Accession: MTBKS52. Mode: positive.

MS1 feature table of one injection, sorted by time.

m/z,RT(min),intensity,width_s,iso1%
582.401,3.86,2.1e1,4,-
302.212,3.86,1.8e1,3,-
610.099,3.86,1.8e1,3,-
581.384,3.86,1.3e1,3,-
600.117,3.87,4.8e1,3,-
1199.213,3.88,3.5e1,4,-
159.969,3.88,7.1e0,5,-
593.130,3.89,2.0e1,3,-
115.964,3.90,1.2e1,4,-
1228.195,3.91,1.4e1,4,-
757.203,3.92,3.0e1,3,-
633.149,3.92,5.1e1,4,-
627.157,3.93,4.1e1,3,-
669.061,3.93,1.1e1,3,-
157.999,3.93,9.5e0,6,-
545.049,3.94,2.4e1,4,-
664.589,3.94,1.5e1,3,-
640.273,3.96,2.8e1,3,-
111.022,3.96,2.4e1,6,-
112.018,3.96,1.2e1,8,-
757.216,3.97,5.3e1,3,-
159.965,3.97,8.6e0,4,-
128.955,3.98,3.8e1,3,-
102.091,3.98,2.2e1,12,-
114.968,3.98,8.9e0,4,-
110.019,4.00,1.0e1,7,-
139.029,4.00,1.0e1,6,-
113.967,4.02,4.7e1,7,-
442.130,4.02,3.1e1,4,-
155.001,4.02,1.9e1,5,-
111.982,4.03,1.9e1,6,-
128.954,4.03,4.5e1,8,-
272.118,4.03,1.9e1,2,-
145.927,4.03,1.1e1,5,-
141.959,4.04,5.7e1,20,-
111.019,4.04,3.0e1,10,-
143.959,4.04,1.2e1,4,-
618.065,4.05,4.3e1,2,-
158.003,4.05,1.8e1,2,-
587.135,4.06,4.1e1,4,-
665.089,4.06,2.4e1,3,-
957.130,4.07,3.9e1,3,-
433.115,4.07,3.1e1,3,-
728.225,4.08,3.7e1,4,-
171.993,4.08,1.1e1,3,-
293.069,4.09,4.5e1,3,-
610.129,4.09,7.1e0,5,-
111.023,4.10,2.2e1,3,-
612.175,4.11,2.7e1,8,-
110.016,4.11,1.1e1,4,-
431.101,4.12,4.2e1,4,-
151.038,4.12,3.1e1,3,-
613.169,4.12,1.1e1,4,-
447.089,4.13,2.3e1,3,-
100.510,4.13,8.1e0,7,-
110.023,4.14,1.2e1,4,-
774.197,4.14,3.2e1,4,-
159.968,4.14,1.0e1,4,-
330.553,4.15,2.9e1,5,-
610.271,4.16,5.1e1,3,-
664.085,4.16,4.6e1,3,-
311.045,4.17,1.2e1,4,-
331.155,4.19,9.1e0,4,-
181.051,4.19,4.1e1,2,-
130.013,4.19,7.3e0,3,-
757.231,4.20,2.3e1,4,-
581.164,4.21,1.1e1,6,-
111.983,4.22,1.9e1,8,-
102.095,4.22,1.8e1,3,-
112.022,4.22,1.3e1,4,-
115.966,4.23,1.4e1,4,-
114.971,4.23,1.3e1,6,-
159.962,4.24,8.6e0,4,-
128.954,4.25,4.7e1,9,-
155.000,4.25,1.9e1,4,-
112.966,4.25,8.1e0,5,-
139.991,4.27,9.1e0,5,-
449.113,4.28,3.3e1,4,-
529.048,4.29,3.6e1,3,-
1837.440,4.29,2.8e1,3,-
325.041,4.29,2.3e1,4,-
1838.408,4.29,2.0e1,2,-
528.043,4.29,1.2e1,4,-
536.234,4.30,3.9e1,3,-
552.320,4.30,3.2e1,3,-
339.078,4.30,2.6e1,3,-
102.091,4.30,2.0e1,11,-
636.242,4.30,2.0e1,3,-
945.648,4.30,1.8e1,3,-
112.014,4.33,1.5e1,9,-
155.001,4.34,2.0e1,6,-
110.015,4.35,1.3e1,5,-
186.961,4.35,2.6e1,8,-
741.196,4.36,4.7e1,4,-
111.019,4.36,3.8e1,6,-
111.980,4.36,1.7e1,4,-
536.235,4.38,3.2e1,4,-
593.138,4.38,1.7e1,5,-
518.225,4.39,3.5e1,2,-
611.170,4.39,3.2e1,5,-
